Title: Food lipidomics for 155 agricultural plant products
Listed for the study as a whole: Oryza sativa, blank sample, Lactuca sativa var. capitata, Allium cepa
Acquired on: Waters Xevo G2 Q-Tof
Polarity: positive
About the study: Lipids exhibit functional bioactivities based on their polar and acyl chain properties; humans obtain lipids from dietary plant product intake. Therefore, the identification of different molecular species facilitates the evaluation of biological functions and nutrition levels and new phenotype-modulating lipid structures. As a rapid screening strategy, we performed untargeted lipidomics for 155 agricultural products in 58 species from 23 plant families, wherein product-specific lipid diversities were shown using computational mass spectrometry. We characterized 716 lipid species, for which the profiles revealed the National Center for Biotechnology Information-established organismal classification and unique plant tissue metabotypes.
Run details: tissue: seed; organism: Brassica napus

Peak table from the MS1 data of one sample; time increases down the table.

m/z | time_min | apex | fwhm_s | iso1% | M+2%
570.5125 | 6.50 | 6.4e2 | 2 | - | -
909.7557 | 6.50 | 4.5e2 | 3 | - | -
441.2915 | 6.50 | 4.4e2 | 3 | - | -
863.6732 | 6.50 | 1.4e3 | 6 | 71 | -
1026.8316 | 6.50 | 8.7e2 | 1 | - | -
449.3370 | 6.50 | 6.2e2 | 4 | - | -
428.3863 | 6.50 | 6.0e2 | 2 | - | -
570.5328 | 6.50 | 5.4e2 | 2 | - | -
338.3406 | 6.50 | 5.3e2 | 5 | - | -
421.3242 | 6.50 | 5.1e2 | 5 | - | -
1025.8255 | 6.50 | 4.3e2 | 4 | - | -
172.1518 | 6.50 | 3.5e2 | 5 | - | -
205.0856 | 6.50 | 3.4e2 | 2 | - | -
485.4252 | 6.50 | 3.2e2 | 2 | - | -
195.1231 | 6.51 | 9.5e2 | 1 | - | -
977.8093 | 6.51 | 7.4e2 | 3 | - | -
879.6325 | 6.51 | 3.4e2 | 2 | - | -
856.6817 | 6.51 | 6.2e2 | 1 | - | -
1010.8435 | 6.51 | 5.0e2 | 2 | - | -
1048.8522 | 6.51 | 4.0e2 | 2 | - | -
720.6180 | 6.51 | 3.4e2 | 3 | - | -
1000.8125 | 6.51 | 1.2e3 | 4 | - | -
195.1182 | 6.51 | 8.6e2 | 3 | - | -
934.8031 | 6.51 | 7.2e2 | 2 | - | -
1046.8716 | 6.51 | 6.1e2 | 3 | - | -
949.7889 | 6.51 | 5.0e2 | 2 | - | -
144.9855 | 6.51 | 4.7e2 | 3 | - | -
123.9315 | 6.51 | 3.1e2 | 4 | - | -
309.2152 | 6.52 | 8.3e2 | 2 | - | -
768.6731 | 6.52 | 6.3e2 | 17 | - | -
961.8035 | 6.52 | 6.0e2 | 7 | 88 | -
907.7847 | 6.52 | 5.3e2 | 2 | - | -
872.7323 | 6.52 | 3.6e2 | 3 | - | -
401.2078 | 6.52 | 3.5e2 | 3 | - | -
129.1022 | 6.52 | 1.7e3 | 17 | - | -
961.7384 | 6.52 | 9.1e2 | 1 | - | -
413.2727 | 6.52 | 7.9e2 | 1 | - | -
1008.7954 | 6.52 | 4.1e2 | 7 | - | -
945.7858 | 6.52 | 4.0e2 | 3 | - | -
1058.9017 | 6.52 | 3.8e2 | 2 | - | -
